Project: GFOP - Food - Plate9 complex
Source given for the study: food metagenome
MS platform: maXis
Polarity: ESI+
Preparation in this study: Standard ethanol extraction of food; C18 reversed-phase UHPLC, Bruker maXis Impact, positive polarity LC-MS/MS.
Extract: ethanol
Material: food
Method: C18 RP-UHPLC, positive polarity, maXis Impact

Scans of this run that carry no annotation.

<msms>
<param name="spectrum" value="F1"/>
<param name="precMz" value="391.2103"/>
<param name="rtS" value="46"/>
<mz>98.098 145.077 164.106 194.117 212.129 213.129 214.109 229.152 230.137 231.146 242.100 248.153 307.167 308.169 355.189 356.192 373.196</mz>
<abundance>6 5 15 8 14 6 6 6 100 5 5 10 24 7 30 9 12</abundance>
</msms>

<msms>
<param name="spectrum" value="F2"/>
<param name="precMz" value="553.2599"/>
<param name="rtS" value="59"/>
<mz>116.070 164.109 183.152 188.070 212.127 213.132 229.156 230.140 307.165 308.168 309.180 337.174 348.197 355.190 356.187 373.201 392.190 517.237 535.251</mz>
<abundance>14 16 5 11 6 8 19 20 100 24 6 20 5 26 9 25 17 24 15</abundance>
</msms>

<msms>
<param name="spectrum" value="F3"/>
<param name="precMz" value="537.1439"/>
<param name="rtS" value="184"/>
<mz>159.008 177.023 195.033 196.037 205.019 213.044 213.122 214.022 223.027 224.031 232.033 241.038 242.042 259.051 279.068 279.119 288.048 297.056 325.075 326.077 353.071 354.072 371.081 372.081 389.089 390.092</mz>
<abundance>5 32 74 6 17 9 3 4 44 6 8 100 12 5 4 4 8 9 24 7 41 7 49 11 12 4</abundance>
</msms>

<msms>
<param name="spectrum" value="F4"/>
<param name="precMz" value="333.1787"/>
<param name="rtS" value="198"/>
<mz>70.066 105.033 116.070 119.073 120.080 143.118 149.061 150.064 159.091 170.059 172.113 190.123 191.126 227.101</mz>
<abundance>3 14 5 19 17 3 47 5 3 3 11 100 9 3</abundance>
</msms>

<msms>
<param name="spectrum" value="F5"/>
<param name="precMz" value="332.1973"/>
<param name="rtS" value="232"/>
<mz>105.034 117.034 122.062 145.028 149.059 150.064 177.056 178.059 188.120 189.126 190.130 191.123 202.133 229.113 244.181 247.134 249.155 274.120 274.155 290.150 332.198</mz>
<abundance>15 4 3 41 78 9 51 3 5 20 8 3 7 3 17 8 3 3 10 3 100</abundance>
</msms>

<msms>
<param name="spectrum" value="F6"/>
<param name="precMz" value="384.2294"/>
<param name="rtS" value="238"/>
<mz>122.096 137.059 137.107 138.114 139.118</mz>
<abundance>9 5 53 100 12</abundance>
</msms>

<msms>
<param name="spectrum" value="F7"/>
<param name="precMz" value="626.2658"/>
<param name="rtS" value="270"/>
<mz>476.995 477.995 478.993 540.006 541.010 555.122 559.021 622.032 623.032 624.034</mz>
<abundance>2 3 4 4 11 2 5 5 100 30</abundance>
</msms>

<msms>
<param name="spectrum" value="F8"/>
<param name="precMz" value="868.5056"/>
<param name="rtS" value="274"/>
<mz>868.506</mz>
<abundance>100</abundance>
</msms>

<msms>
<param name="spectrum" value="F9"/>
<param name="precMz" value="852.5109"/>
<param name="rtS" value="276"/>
<mz>852.511</mz>
<abundance>100</abundance>
</msms>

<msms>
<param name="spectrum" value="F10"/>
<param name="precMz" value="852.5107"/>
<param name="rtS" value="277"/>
<mz>852.510</mz>
<abundance>100</abundance>
</msms>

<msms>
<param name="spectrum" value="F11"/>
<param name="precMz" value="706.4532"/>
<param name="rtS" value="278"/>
<mz>287.058 622.005 644.008 704.426 706.453</mz>
<abundance>4 2 2 2 100</abundance>
</msms>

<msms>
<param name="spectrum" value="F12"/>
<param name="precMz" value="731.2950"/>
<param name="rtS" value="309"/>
<mz>85.027 121.100 135.114 145.030 149.131 177.011 177.055 178.059 237.029 279.040 305.108 306.099 327.196 345.212 347.061 365.067 485.165 489.254 490.253 491.270 523.114 524.109 525.118 541.117 542.121 560.237 560.741 561.242 561.744 562.245 583.138 601.149 635.305 637.318 685.163 731.291</mz>
<abundance>4 6 11 8 5 5 100 16 5 10 15 5 4 4 5 4 5 41 12 5 34 7 4 10 5 41 18 15 4 4 4 16 12 4 7 25</abundance>
</msms>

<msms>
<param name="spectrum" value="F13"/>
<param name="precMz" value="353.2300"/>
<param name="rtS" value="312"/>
<mz>147.050 351.213 353.232</mz>
<abundance>5 19 100</abundance>
</msms>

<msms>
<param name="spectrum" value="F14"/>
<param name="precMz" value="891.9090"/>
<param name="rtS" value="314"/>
<mz>85.030 129.052 145.050 147.114 189.164 203.184 271.244 279.038 332.141 365.090 391.182 413.167 413.673 414.168 422.168 486.194 489.255 535.222 549.286 553.234 557.286 557.788 558.785 621.313 630.317 630.817 631.323 631.820 632.328 720.351 720.850 721.352 721.852 722.361 801.364 891.908</mz>
<abundance>6 7 7 6 6 7 8 7 21 6 6 16 8 7 8 14 7 6 6 13 18 21 8 8 100 50 47 22 6 33 22 15 11 7 7 37</abundance>
</msms>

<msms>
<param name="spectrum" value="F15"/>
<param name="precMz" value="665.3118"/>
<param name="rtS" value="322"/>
<mz>127.042 145.049 163.060 175.042 207.064 219.022 279.040 321.046 333.050 351.218 363.096 365.095 467.099 489.254 622.028 623.031 665.313</mz>
<abundance>3 6 4 2 5 2 4 3 3 4 3 3 3 3 100 14 26</abundance>
</msms>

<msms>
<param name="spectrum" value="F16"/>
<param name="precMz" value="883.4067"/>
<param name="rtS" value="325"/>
<mz>81.069 85.030 109.099 121.103 129.055 135.115 145.049 147.116 149.134 161.137 189.165 203.174 261.030 279.040 321.051 365.117 489.256 490.253 495.699 541.292 542.296 545.242 568.221 579.249 622.314 639.324 639.824 678.320 678.819 712.349 712.852 713.356 713.859 714.355 767.322 883.411</mz>
<abundance>5 7 6 9 9 8 12 7 6 6 5 5 6 18 9 7 8 5 7 5 6 5 8 8 5 18 7 11 7 100 76 42 12 13 7 29</abundance>
</msms>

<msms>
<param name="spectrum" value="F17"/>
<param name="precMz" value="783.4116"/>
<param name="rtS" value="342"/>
<mz>184.072 493.153 637.351 783.415</mz>
<abundance>8 3 3 100</abundance>
</msms>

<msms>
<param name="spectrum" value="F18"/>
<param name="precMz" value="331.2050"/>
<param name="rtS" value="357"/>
<mz>105.034 106.038 110.084 135.044 138.092 149.061 150.063 184.993 288.160 289.163 313.269</mz>
<abundance>25 6 6 34 9 100 10 5 82 14 5</abundance>
</msms>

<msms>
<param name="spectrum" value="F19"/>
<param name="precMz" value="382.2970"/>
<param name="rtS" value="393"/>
<mz>291.281 292.280 305.296 306.296 319.312 321.290 335.308 347.308 348.309 365.319 366.324</mz>
<abundance>29 10 100 14 11 21 33 58 10 95 23</abundance>
</msms>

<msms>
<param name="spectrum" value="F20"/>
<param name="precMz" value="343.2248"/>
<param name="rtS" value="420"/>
<mz>105.031 167.085 179.080 195.077 196.082 223.077 251.072 343.226</mz>
<abundance>5 9 6 10 5 30 11 100</abundance>
</msms>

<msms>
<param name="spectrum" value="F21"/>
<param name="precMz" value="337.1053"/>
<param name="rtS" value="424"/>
<mz>319.313 320.320 335.189 337.102</mz>
<abundance>100 20 40 46</abundance>
</msms>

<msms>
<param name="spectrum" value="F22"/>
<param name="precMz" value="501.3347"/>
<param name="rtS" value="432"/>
<mz>86.097 104.107 146.981 184.073 212.052 401.246 443.251 445.269 446.273 461.235 464.350 471.795 501.337</mz>
<abundance>3 28 6 3 3 2 9 100 19 3 4 2 4</abundance>
</msms>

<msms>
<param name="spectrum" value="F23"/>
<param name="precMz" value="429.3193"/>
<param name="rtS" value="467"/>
<mz>121.065 166.085 307.311 357.238 373.221 427.369 429.319</mz>
<abundance>4 2 12 2 2 25 100</abundance>
</msms>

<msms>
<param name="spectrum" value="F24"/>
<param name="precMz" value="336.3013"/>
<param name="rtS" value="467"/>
<mz>126.064 139.073 266.285 308.305 334.338 336.301</mz>
<abundance>11 13 3 7 5 100</abundance>
</msms>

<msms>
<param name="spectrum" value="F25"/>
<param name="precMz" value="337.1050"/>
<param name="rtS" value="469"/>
<mz>124.048 126.064 139.076 337.104</mz>
<abundance>37 70 64 100</abundance>
</msms>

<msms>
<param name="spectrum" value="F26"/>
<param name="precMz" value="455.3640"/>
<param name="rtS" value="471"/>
<mz>103.054 121.062 124.098 168.090 195.111 307.310 308.314 333.325 334.334 337.201 339.228 355.214 453.384 455.364</mz>
<abundance>1 3 1 2 1 9 3 8 2 3 1 2 29 100</abundance>
</msms>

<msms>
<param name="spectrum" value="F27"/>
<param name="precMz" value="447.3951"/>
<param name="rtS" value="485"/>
<mz>125.000 163.011 333.326 335.343 336.345 337.206 339.221 355.215 447.395</mz>
<abundance>4 3 16 22 7 13 4 3 100</abundance>
</msms>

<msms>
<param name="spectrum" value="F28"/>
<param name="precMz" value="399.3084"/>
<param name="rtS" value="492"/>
<mz>125.001 175.014 231.077 331.219 337.205 338.211 339.212 355.219 399.310</mz>
<abundance>2 5 6 2 13 4 2 2 100</abundance>
</msms>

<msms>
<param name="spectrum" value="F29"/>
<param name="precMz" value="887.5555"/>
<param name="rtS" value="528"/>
<mz>81.071 95.085 123.117 147.117 155.009 203.178 267.268 269.226 283.017 341.305 342.308 361.270 395.318 627.535 628.539 629.548 630.546</mz>
<abundance>2 2 3 2 3 5 3 3 3 34 7 2 2 100 50 21 4</abundance>
</msms>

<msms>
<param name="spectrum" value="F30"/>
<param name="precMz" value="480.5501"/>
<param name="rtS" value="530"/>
<mz>85.029 401.352 402.353 443.366 480.550</mz>
<abundance>3 16 3 4 100</abundance>
</msms>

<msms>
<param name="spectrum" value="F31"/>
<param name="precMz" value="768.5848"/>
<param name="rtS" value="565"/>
<mz>184.074 185.077 341.305 627.534 629.552 630.556 631.563 768.589</mz>
<abundance>100 4 4 4 30 12 2 6</abundance>
</msms>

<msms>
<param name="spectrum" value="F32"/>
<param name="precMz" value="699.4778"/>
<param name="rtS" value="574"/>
<mz>97.101 135.118 184.076 265.253 266.284 279.267 311.261 313.270 339.291 340.294 364.261 384.324 561.524 601.518 665.598 699.478</mz>
<abundance>4 4 11 8 8 9 3 4 100 16 17 8 12 3 4 30</abundance>
</msms>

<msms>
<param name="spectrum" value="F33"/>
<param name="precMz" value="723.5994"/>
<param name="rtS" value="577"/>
<mz>184.073 186.082 337.277 339.289 579.525 720.566 721.494 721.565 723.602</mz>
<abundance>79 6 7 17 24 5 6 5 100</abundance>
</msms>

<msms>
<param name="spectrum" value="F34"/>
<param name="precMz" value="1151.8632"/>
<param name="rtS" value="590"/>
<mz>146.982 184.074 185.076 577.520 599.499 600.509 723.492 724.500 760.586 761.589 762.592 782.568 783.571 784.574 785.574</mz>
<abundance>12 100 8 4 9 3 19 6 54 23 7 70 34 8 2</abundance>
</msms>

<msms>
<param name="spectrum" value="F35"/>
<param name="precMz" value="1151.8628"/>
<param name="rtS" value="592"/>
<mz>146.982 184.074 185.078 577.518 599.503 600.506 723.496 724.499 760.584 761.588 762.592 782.567 783.571 784.577</mz>
<abundance>11 100 6 4 9 3 16 8 52 22 6 69 31 8</abundance>
</msms>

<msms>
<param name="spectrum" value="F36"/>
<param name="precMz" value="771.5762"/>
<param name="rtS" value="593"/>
<mz>124.998 146.982 184.074 185.076 341.305 577.518 599.501 629.549 630.557 723.496 724.499 760.585 761.589</mz>
<abundance>2 6 100 7 4 3 6 12 5 5 3 7 4</abundance>
</msms>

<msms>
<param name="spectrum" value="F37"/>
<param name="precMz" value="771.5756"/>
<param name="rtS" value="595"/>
<mz>146.982 184.074 185.077 577.521 599.504 600.507 627.536 629.549 630.554 723.494 724.495 760.586 761.587</mz>
<abundance>8 100 5 2 4 2 2 12 5 6 2 8 4</abundance>
</msms>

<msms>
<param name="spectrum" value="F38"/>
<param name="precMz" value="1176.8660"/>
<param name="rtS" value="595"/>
<mz>86.097 146.981 184.074 185.075 599.501 649.516 650.526 723.496 724.499 760.585 761.589 762.591 773.509 774.507 782.568 783.567 784.568 810.599 811.605 832.582 833.588 834.596</mz>
<abundance>3 7 100 5 3 4 2 10 4 35 15 5 5 2 48 18 5 14 9 20 10 3</abundance>
</msms>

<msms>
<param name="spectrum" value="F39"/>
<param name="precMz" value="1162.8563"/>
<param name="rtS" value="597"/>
<mz>86.095 146.982 184.074 198.090 478.331 504.345 577.520 578.520 599.500 600.506 723.494 724.494 760.588 761.585 779.556 782.568 783.571 784.578 785.569 809.584</mz>
<abundance>2 14 30 2 3 3 8 2 15 5 26 11 12 5 3 100 56 14 4 2</abundance>
</msms>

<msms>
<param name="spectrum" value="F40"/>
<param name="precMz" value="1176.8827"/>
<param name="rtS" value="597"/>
<mz>146.981 184.033 184.074 185.076 577.524 599.508 600.511 649.516 723.498 724.491 760.588 761.587 762.584 773.512 774.512 782.567 783.567 784.573 810.602 811.616 812.610 832.581 833.587</mz>
<abundance>6 3 100 5 3 6 2 4 9 4 37 14 3 5 4 47 23 5 14 7 3 20 8</abundance>
</msms>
